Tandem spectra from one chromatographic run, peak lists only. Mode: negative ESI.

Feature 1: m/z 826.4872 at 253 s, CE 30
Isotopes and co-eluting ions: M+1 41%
1. 826.4979; 100
2. 281.2504; 95
3. 283.2636; 50
4. 464.3089; 40
5. 310.2453; 37
6. 196.0396; 33
7. 154.0188; 30
8. 269.2491; 30

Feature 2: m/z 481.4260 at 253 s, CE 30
1. 284.2675; 100
2. 481.4304; 64
3. 283.2645; 22
4. 423.3857; 16
5. 61.9884; 16
6. 279.2343; 14
7. 59.0139; 13
8. 120.9662; 8

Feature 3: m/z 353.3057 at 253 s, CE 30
1. 353.3104; 100
2. 119.2425; 18
3. 111.8801; 18
4. 92.5847; 17
5. 59.6494; 17
6. 69.2277; 17
7. 55.3838; 16
8. 51.3766; 16

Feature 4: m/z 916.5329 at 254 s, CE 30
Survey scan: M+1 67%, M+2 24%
1. 301.2172; 100
2. 315.1967; 31
3. 257.2270; 26
4. 271.2083; 16
5. 168.0433; 16
6. 224.0700; 12
7. 796.4574; 10
8. 152.9962; 10
9. 287.1656; 8
10. 526.2942; 8
11. 97.0660; 6
12. 259.1699; 5
13. 147.1188; 5
14. 269.2484; 5
15. 267.2315; 4
16. 329.2148; 4
17. 302.2211; 4
18. 133.1027; 4
19. 243.1743; 4
20. 482.3030; 4
21. 98.9244; 4
22. 842.5173; 4
23. 132.9041; 3
24. 204.2226; 3
25. 541.2632; 3

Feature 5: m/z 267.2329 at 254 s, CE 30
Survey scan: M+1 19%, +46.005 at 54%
1. 267.2328; 100
2. 267.2657; 7
3. 267.1977; 4

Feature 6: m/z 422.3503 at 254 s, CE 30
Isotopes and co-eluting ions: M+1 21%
1. 59.0138; 100
2. 61.9884; 8
3. 141.3154; 6
4. 58.4130; 5
5. 61.8468; 5
6. 61.0044; 5
7. 102.4962; 5

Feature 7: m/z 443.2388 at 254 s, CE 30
1. 279.2326; 100
2. 361.2364; 54
3. 59.0138; 40
4. 141.0174; 24
5. 150.8801; 9

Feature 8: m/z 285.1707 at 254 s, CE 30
1. 59.0139; 100
2. 285.1709; 59
3. 87.0090; 35
4. 267.1950; 31

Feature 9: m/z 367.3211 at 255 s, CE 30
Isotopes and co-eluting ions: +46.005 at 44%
1. 349.2733; 100
2. 245.1606; 95
3. 149.6469; 80
4. 139.2453; 79
5. 91.6965; 78

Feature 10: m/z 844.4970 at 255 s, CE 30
1. 844.5020; 100
2. 464.3133; 64
3. 826.4828; 57
4. 488.6302; 52
5. 216.6460; 49

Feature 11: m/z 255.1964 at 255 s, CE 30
1. 255.2329; 100
2. 255.2009; 4
3. 255.3038; 1
4. 255.1631; 1

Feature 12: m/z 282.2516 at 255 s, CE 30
1. 282.2496; 100
2. 201.7757; 4
3. 87.0089; 4
4. 158.1671; 4
5. 229.7338; 4

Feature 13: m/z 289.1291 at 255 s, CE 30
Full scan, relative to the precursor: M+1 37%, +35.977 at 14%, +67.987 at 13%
1. 59.0137; 100
2. 289.1318; 15
3. 97.0658; 13
4. 87.0087; 11
5. 66.9115; 10

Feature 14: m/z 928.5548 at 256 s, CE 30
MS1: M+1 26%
1. 281.2481; 100
2. 279.2347; 14
3. 122.9861; 11
4. 754.2205; 8

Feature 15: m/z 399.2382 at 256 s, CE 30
1. 59.0139; 100
2. 399.2359; 81
3. 87.0088; 32
4. 235.1458; 31
5. 202.0407; 27
6. 57.9176; 27

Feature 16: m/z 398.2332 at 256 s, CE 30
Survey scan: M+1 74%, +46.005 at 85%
1. 398.2326; 100
2. 154.2131; 10
3. 61.8027; 9
4. 203.0634; 9
5. 71.5556; 8

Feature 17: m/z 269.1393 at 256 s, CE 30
1. 53.0199; 100

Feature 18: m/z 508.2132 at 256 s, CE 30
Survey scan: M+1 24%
1. 279.2349; 100
2. 59.0139; 80
3. 61.9884; 73
4. 493.1406; 50
5. 339.8122; 37

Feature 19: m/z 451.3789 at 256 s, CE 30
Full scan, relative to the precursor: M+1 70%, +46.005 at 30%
1. 451.3796; 100
2. 61.9882; 14
3. 121.0300; 11
4. 59.0138; 9
5. 129.8791; 8
6. 131.0548; 8

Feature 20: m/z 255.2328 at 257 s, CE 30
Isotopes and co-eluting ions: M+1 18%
1. 255.2329; 100
2. 255.2004; 4
3. 255.1615; 1
4. 255.3034; 1
5. 255.2868; 1

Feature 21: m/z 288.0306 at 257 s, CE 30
1. 59.0138; 100
2. 227.9719; 19
3. 203.9725; 15
4. 185.9634; 6
5. 118.9023; 3
6. 216.2381; 3
7. 128.9023; 3

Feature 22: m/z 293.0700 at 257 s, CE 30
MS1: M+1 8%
1. 293.0705; 100
2. 249.1872; 17
3. 193.1596; 10
4. 232.1987; 8

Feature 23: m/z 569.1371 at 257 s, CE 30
1. 569.1375; 100
2. 353.0345; 66
3. 191.1882; 16

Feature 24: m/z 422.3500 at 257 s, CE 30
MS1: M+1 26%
1. 59.0138; 100
2. 273.7053; 14
3. 353.1026; 13
4. 265.3212; 12

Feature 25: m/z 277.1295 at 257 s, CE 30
1. 59.0137; 100
2. 66.0098; 71
3. 109.0764; 71
4. 209.7894; 67

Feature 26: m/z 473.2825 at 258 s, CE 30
1. 473.2822; 100
2. 59.0137; 30
3. 143.0712; 8
4. 87.0088; 7
5. 174.8444; 5

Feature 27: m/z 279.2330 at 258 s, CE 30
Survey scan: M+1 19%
1. 279.2330; 100
2. 279.1531; 1

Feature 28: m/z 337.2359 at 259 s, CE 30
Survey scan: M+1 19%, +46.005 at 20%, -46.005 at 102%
1. 255.2333; 100
2. 337.2346; 18
3. 59.0139; 12
4. 107.0637; 6
5. 185.8522; 5

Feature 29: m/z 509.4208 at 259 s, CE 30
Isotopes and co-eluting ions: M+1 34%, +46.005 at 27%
1. 509.4222; 100
2. 61.9881; 8
3. 491.4155; 8
4. 493.1429; 8
5. 341.0526; 7
6. 263.3215; 6
7. 367.1086; 6

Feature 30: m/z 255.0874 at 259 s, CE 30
1. 87.0084; 100

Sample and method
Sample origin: Caenorhabditis elegans
Mass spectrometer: Thermo Orbitrap ID-X Tribrid
This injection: genotype: wild type; method: negative mode lipidomics, C18; material: whole worms (day 1 adults); medium: NGM plates with OP50, 51 mM NaCl; time: day 1 adult; sample source: C.Elegans tissue
Dataset: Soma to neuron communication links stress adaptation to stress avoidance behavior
